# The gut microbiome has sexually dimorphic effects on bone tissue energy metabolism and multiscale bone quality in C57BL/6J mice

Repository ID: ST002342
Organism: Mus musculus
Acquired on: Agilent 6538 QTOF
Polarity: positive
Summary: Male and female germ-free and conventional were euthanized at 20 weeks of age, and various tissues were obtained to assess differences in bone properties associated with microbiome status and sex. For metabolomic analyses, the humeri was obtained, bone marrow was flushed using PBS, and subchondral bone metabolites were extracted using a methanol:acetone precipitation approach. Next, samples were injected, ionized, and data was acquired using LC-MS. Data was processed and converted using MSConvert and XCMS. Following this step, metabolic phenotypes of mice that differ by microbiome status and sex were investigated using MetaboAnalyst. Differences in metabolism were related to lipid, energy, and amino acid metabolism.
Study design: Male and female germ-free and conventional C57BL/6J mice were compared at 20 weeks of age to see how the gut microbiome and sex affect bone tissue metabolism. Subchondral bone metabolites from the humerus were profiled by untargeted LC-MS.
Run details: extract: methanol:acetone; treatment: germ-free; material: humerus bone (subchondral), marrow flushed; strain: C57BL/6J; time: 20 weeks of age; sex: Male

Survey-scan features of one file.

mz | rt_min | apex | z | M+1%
108.077 | 16.85 | 1.5e3 | - | -
132.071 | 16.85 | 1.1e3 | - | -
132.899 | 16.85 | 1.1e3 | - | -
266.954 | 16.85 | 9.1e2 | - | -
301.134 | 16.88 | 1.7e3 | - | -
120.952 | 16.88 | 1.6e3 | - | -
115.975 | 16.88 | 1.4e3 | - | -
195.909 | 16.88 | 1.2e3 | - | -
168.951 | 16.90 | 2.0e3 | - | -
161.981 | 16.90 | 1.4e3 | - | -
276.886 | 16.90 | 1.3e3 | - | -
369.345 | 16.90 | 8.8e2 | - | -
120.078 | 16.92 | 1.5e3 | - | -
139.002 | 16.92 | 1.5e3 | - | -
305.239 | 16.92 | 1.1e3 | - | -
123.135 | 16.92 | 1.1e3 | - | -
132.099 | 16.95 | 1.2e3 | - | -
259.108 | 16.95 | 8.9e2 | - | -
220.932 | 16.97 | 2.0e3 | - | -
126.957 | 16.97 | 1.7e3 | - | -
114.088 | 16.97 | 1.5e3 | - | -
105.940 | 16.97 | 1.5e3 | - | -
175.915 | 16.97 | 1.1e3 | - | -
285.276 | 16.99 | 2.4e3 | - | -
110.071 | 16.99 | 1.1e3 | - | -
174.148 | 17.01 | 2.3e3 | - | -
270.912 | 17.01 | 1.5e3 | - | -
218.915 | 17.01 | 1.5e3 | - | -
130.155 | 17.01 | 1.4e3 | - | -
102.937 | 17.04 | 1.8e3 | - | -
102.940 | 17.06 | 1.2e3 | - | -
137.102 | 17.08 | 1.9e3 | - | -
215.119 | 17.08 | 1.4e3 | - | -
109.099 | 17.08 | 1.1e3 | - | -
240.958 | 17.15 | 1.7e3 | - | -
174.143 | 17.22 | 2.6e3 | - | -
193.991 | 17.22 | 1.6e3 | - | -
205.905 | 17.22 | 1.3e3 | - | -
103.955 | 17.24 | 4.9e3 | - | -
117.931 | 17.24 | 1.3e3 | - | -
137.000 | 17.26 | 4.2e3 | - | -
108.080 | 17.26 | 1.6e3 | - | -
133.004 | 17.26 | 1.3e3 | - | -
425.210 | 17.26 | 1.2e3 | - | -
130.922 | 17.26 | 1.2e3 | - | -
193.972 | 17.26 | 1.1e3 | - | -
120.968 | 17.29 | 4.1e3 | - | -
240.953 | 17.29 | 1.7e3 | - | -
297.164 | 17.29 | 1.4e3 | - | -
226.901 | 17.31 | 1.9e3 | - | -
130.982 | 17.31 | 1.7e3 | - | -
193.923 | 17.31 | 1.6e3 | - | -
224.909 | 17.31 | 9.8e2 | - | -
114.955 | 17.33 | 2.0e3 | - | -
175.915 | 17.33 | 1.8e3 | - | -
212.140 | 17.33 | 1.0e3 | - | -
100.928 | 17.35 | 3.5e3 | - | -
126.957 | 17.35 | 1.4e3 | - | -
149.042 | 17.35 | 1.3e3 | - | -
184.883 | 17.38 | 1.0e3 | - | -
118.907 | 17.40 | 2.0e3 | - | -
108.961 | 17.42 | 2.4e3 | - | -
226.906 | 17.42 | 2.1e3 | - | -
347.125 | 17.42 | 9.3e2 | - | -
161.981 | 17.44 | 1.9e3 | - | -
301.134 | 17.44 | 1.7e3 | - | -
193.972 | 17.44 | 1.4e3 | - | -
160.176 | 17.44 | 1.2e3 | - | -
158.959 | 17.47 | 1.3e3 | - | -
132.063 | 17.49 | 2.2e3 | - | -
148.906 | 17.49 | 1.8e3 | - | -
105.011 | 17.49 | 1.2e3 | - | -
150.933 | 17.49 | 9.3e2 | - | -
245.095 | 17.56 | 1.7e3 | - | -
276.886 | 17.56 | 1.3e3 | - | -
100.932 | 17.58 | 3.5e3 | - | -
107.006 | 17.58 | 2.8e3 | - | -
130.998 | 17.58 | 2.4e3 | - | -
305.154 | 17.58 | 1.7e3 | - | -
1521.958 | 17.58 | 1.4e3 | - | -
231.249 | 17.60 | 1.2e3 | - | -
150.123 | 17.60 | 1.1e3 | - | -
149.905 | 17.60 | 1.1e3 | - | -
137.000 | 17.63 | 5.1e3 | - | -
174.143 | 17.63 | 2.7e3 | - | -
161.977 | 17.63 | 2.0e3 | - | -
381.291 | 17.63 | 1.6e3 | - | -
220.927 | 17.63 | 1.4e3 | - | -
266.954 | 17.63 | 1.3e3 | - | -
250.174 | 17.63 | 1.1e3 | - | -
108.957 | 17.65 | 2.9e3 | - | -
111.965 | 17.65 | 1.3e3 | - | -
243.936 | 17.67 | 1.3e3 | - | -
141.957 | 17.69 | 4.2e3 | - | -
104.051 | 17.69 | 1.1e3 | - | -
100.956 | 17.74 | 5.8e3 | - | -
106.062 | 17.74 | 1.3e3 | - | -
201.883 | 17.74 | 1.2e3 | - | -
108.961 | 17.76 | 3.2e3 | - | -
137.106 | 17.76 | 2.0e3 | - | -
178.024 | 17.79 | 1.7e3 | - | -
120.078 | 17.79 | 1.3e3 | - | -
126.965 | 17.81 | 2.0e3 | - | -
305.154 | 17.81 | 1.8e3 | - | -
135.001 | 17.81 | 1.1e3 | - | -
134.940 | 17.83 | 2.2e3 | - | -
102.127 | 17.83 | 1.7e3 | - | -
239.158 | 17.83 | 1.2e3 | - | -
102.007 | 17.83 | 1.1e3 | - | -
100.932 | 17.85 | 4.5e3 | - | -
149.042 | 17.88 | 1.4e3 | - | -
193.972 | 17.88 | 1.4e3 | - | -
130.155 | 17.90 | 1.4e3 | - | -
138.961 | 17.90 | 1.3e3 | - | -
110.970 | 17.90 | 1.2e3 | - | -
226.901 | 17.92 | 1.7e3 | - | -
149.905 | 17.92 | 1.5e3 | - | -
148.906 | 17.92 | 1.4e3 | - | -
425.210 | 17.92 | 1.3e3 | - | -
204.884 | 17.92 | 9.2e2 | - | -
99.998 | 17.94 | 2.7e3 | - | -
201.883 | 17.94 | 1.6e3 | - | -
215.124 | 17.94 | 1.5e3 | - | -
285.276 | 17.97 | 2.4e3 | - | -
161.981 | 17.97 | 2.0e3 | - | -
110.956 | 17.97 | 1.7e3 | - | -
191.938 | 17.97 | 1.7e3 | - | -
123.962 | 17.99 | 5.2e3 | - | -
136.996 | 17.99 | 4.9e3 | - | -
266.954 | 17.99 | 1.2e3 | - | -
193.923 | 18.01 | 1.8e3 | - | -
150.933 | 18.04 | 1.9e3 | - | -
105.940 | 18.04 | 1.4e3 | - | -
297.164 | 18.06 | 1.4e3 | - | -
270.912 | 18.06 | 1.3e3 | - | -
224.909 | 18.08 | 1.3e3 | - | -
192.937 | 18.10 | 4.8e3 | - | -
244.915 | 18.10 | 3.9e3 | - | -
126.124 | 18.10 | 2.6e3 | - | -
126.997 | 18.10 | 1.7e3 | - | -
425.210 | 18.10 | 1.2e3 | - | -
174.148 | 18.13 | 2.2e3 | - | -
149.042 | 18.13 | 1.6e3 | - | -
114.914 | 18.13 | 1.3e3 | - | -
204.889 | 18.15 | 1.5e3 | - | -
267.113 | 18.15 | 1.2e3 | - | -
137.000 | 18.17 | 5.6e3 | - | -
226.901 | 18.17 | 2.3e3 | - | -
1259.945 | 18.17 | 1.5e3 | - | -
162.916 | 18.17 | 1.4e3 | - | -
209.978 | 18.17 | 1.2e3 | - | -
226.906 | 18.19 | 1.3e3 | - | -
342.231 | 18.19 | 1.2e3 | - | -
142.945 | 18.22 | 2.4e3 | - | -
305.239 | 18.22 | 1.5e3 | - | -
110.056 | 18.22 | 1.4e3 | - | -
126.961 | 18.24 | 1.8e3 | - | -
102.127 | 18.24 | 1.6e3 | - | -
301.140 | 18.24 | 1.3e3 | - | -
158.959 | 18.26 | 1.8e3 | - | -
132.099 | 18.31 | 1.3e3 | - | -
110.005 | 18.33 | 3.9e3 | - | -
125.087 | 18.33 | 2.9e3 | - | -
113.939 | 18.33 | 1.7e3 | - | -
243.936 | 18.33 | 1.6e3 | - | -
250.174 | 18.33 | 1.2e3 | - | -
172.861 | 18.35 | 1.3e3 | - | -
240.953 | 18.38 | 2.3e3 | - | -
110.974 | 18.40 | 2.0e3 | - | -
142.958 | 18.40 | 1.8e3 | - | -
111.965 | 18.40 | 1.6e3 | - | -
120.952 | 18.40 | 1.4e3 | - | -
208.906 | 18.40 | 1.4e3 | - | -
124.132 | 18.42 | 1.0e3 | - | -
201.883 | 18.44 | 2.6e3 | - | -
110.970 | 18.44 | 1.3e3 | - | -
1543.932 | 18.44 | 1.1e3 | - | -
168.933 | 18.47 | 3.3e3 | - | -
294.896 | 18.47 | 2.2e3 | - | -
295.188 | 18.47 | 1.4e3 | - | -
105.011 | 18.47 | 1.3e3 | - | -
277.210 | 18.49 | 1.1e3 | - | -
149.935 | 18.51 | 1.5e3 | - | -
121.968 | 18.51 | 1.4e3 | - | -
106.062 | 18.51 | 1.3e3 | - | -
137.106 | 18.53 | 1.4e3 | - | -
112.987 | 18.56 | 1.6e3 | - | -
193.972 | 18.56 | 1.5e3 | - | -
149.905 | 18.58 | 1.7e3 | - | -
161.981 | 18.60 | 1.7e3 | - | -
110.067 | 18.63 | 1.8e3 | - | -
181.981 | 18.67 | 6.6e3 | - | -
158.976 | 18.67 | 2.8e3 | - | -
240.958 | 18.67 | 2.0e3 | - | -
108.957 | 18.69 | 3.6e3 | - | -
175.915 | 18.69 | 3.1e3 | - | -
158.959 | 18.69 | 2.1e3 | - | -
243.936 | 18.69 | 1.2e3 | - | -
110.945 | 18.72 | 5.0e3 | - | -
115.975 | 18.72 | 3.7e3 | - | -
